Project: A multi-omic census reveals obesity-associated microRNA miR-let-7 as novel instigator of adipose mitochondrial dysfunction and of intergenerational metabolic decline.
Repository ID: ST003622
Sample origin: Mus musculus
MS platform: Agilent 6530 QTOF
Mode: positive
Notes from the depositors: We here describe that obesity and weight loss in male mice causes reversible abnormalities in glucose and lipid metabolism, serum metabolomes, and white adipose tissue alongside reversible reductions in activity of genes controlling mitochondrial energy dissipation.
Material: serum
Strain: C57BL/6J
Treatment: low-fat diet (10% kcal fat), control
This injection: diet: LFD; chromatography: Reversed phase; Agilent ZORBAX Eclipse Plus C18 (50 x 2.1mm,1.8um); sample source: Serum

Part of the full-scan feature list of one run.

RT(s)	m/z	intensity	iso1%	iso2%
263	315.109	7.9e2	-	-
263	175.034	1.8e3	-	-
263	77.041	1.0e3	-	-
263	238.109	9.2e2	-	-
263	362.237	7.4e2	-	-
263	732.376	3.0e3	32	-
263	380.162	2.2e3	-	-
263	737.330	2.0e3	-	-
263	267.046	1.8e3	-	-
263	715.351	1.5e3	33	-
264	479.690	1.9e3	68	-
264	572.720	1.3e3	66	-
264	183.098	8.1e2	-	-
264	334.221	8.1e2	-	-
264	473.196	3.5e3	-	-
264	535.605	2.9e3	110	-
264	253.121	2.0e3	-	-
264	127.112	1.6e3	-	-
264	813.892	1.4e3	102	-
264	102.128	1.2e3	-	-
264	958.366	1.1e3	-	-
264	343.138	1.1e3	-	-
264	467.190	3.0e3	-	-
264	276.101	1.8e3	-	-
264	213.109	1.3e3	-	-
264	263.175	1.0e3	-	-
264	195.994	9.7e2	-	-
264	512.578	9.6e2	93	-
265	429.231	2.2e3	-	-
265	297.191	1.1e3	-	-
265	115.078	8.4e2	-	-
265	319.172	3.8e3	-	-
265	261.980	1.3e3	-	-
265	175.131	1.1e3	-	-
265	98.984	8.2e2	-	-
265	238.107	7.0e2	-	-
265	421.203	2.2e3	33	-
265	723.704	1.0e3	-	-
265	172.958	8.9e2	-	-
265	149.117	8.7e2	-	-
265	109.078	7.1e2	-	-
266	459.280	2.4e3	-	-
266	497.230	1.5e3	-	-
266	723.359	1.1e3	-	-
266	776.400	1.3e3	-	-
266	84.960	9.3e2	-	-
266	410.162	6.9e2	-	-
266	117.091	3.1e3	-	-
266	125.987	3.1e3	-	-
266	430.228	2.5e3	-	-
266	102.014	2.0e3	-	-
266	380.192	1.7e3	-	-
266	924.015	1.5e3	24	-
267	210.170	4.0e3	-	-
267	497.133	3.7e3	32	16
267	275.105	3.2e3	-	-
267	231.100	2.1e3	-	-
267	519.115	1.2e3	-	-
267	465.192	9.3e2	-	-
267	140.068	2.6e3	-	-
267	59.052	1.4e3	-	-
267	217.125	1.2e3	-	-
267	188.075	1.1e3	-	-
267	302.195	9.5e2	-	-
267	154.970	9.4e2	-	-
267	298.127	3.7e3	-	-
267	224.130	8.3e2	-	-
268	405.173	3.7e3	-	-
268	115.075	1.4e3	-	-
268	204.122	9.4e2	-	-
268	171.100	7.4e2	-	-
268	883.454	2.2e3	-	-
268	511.217	2.1e3	-	-
268	517.224	1.9e3	-	-
268	328.195	1.6e3	25	-
268	883.776	1.2e3	-	-
268	757.665	8.9e2	-	-
268	383.083	4.2e3	-	-
268	162.055	3.9e3	-	-
268	403.088	3.9e3	-	-
268	397.071	3.3e3	-	-
268	576.127	2.6e3	33	-
268	883.284	2.4e3	91	-
268	425.071	2.1e3	-	-
268	231.022	1.9e3	-	-
268	435.024	1.8e3	-	-
268	333.152	1.7e3	-	-
268	170.986	1.6e3	-	-
268	825.390	1.3e3	-	-
268	152.071	1.2e3	-	-
268	837.106	1.1e3	-	-
268	473.257	1.1e3	-	-
268	316.026	9.3e2	-	-
268	279.991	9.0e2	-	-
268	212.011	8.3e2	-	-
268	820.438	7.8e2	-	-
268	223.155	7.4e2	-	-
268	421.180	6.9e2	-	-
269	224.029	3.5e3	-	-
269	410.720	3.1e3	45	-
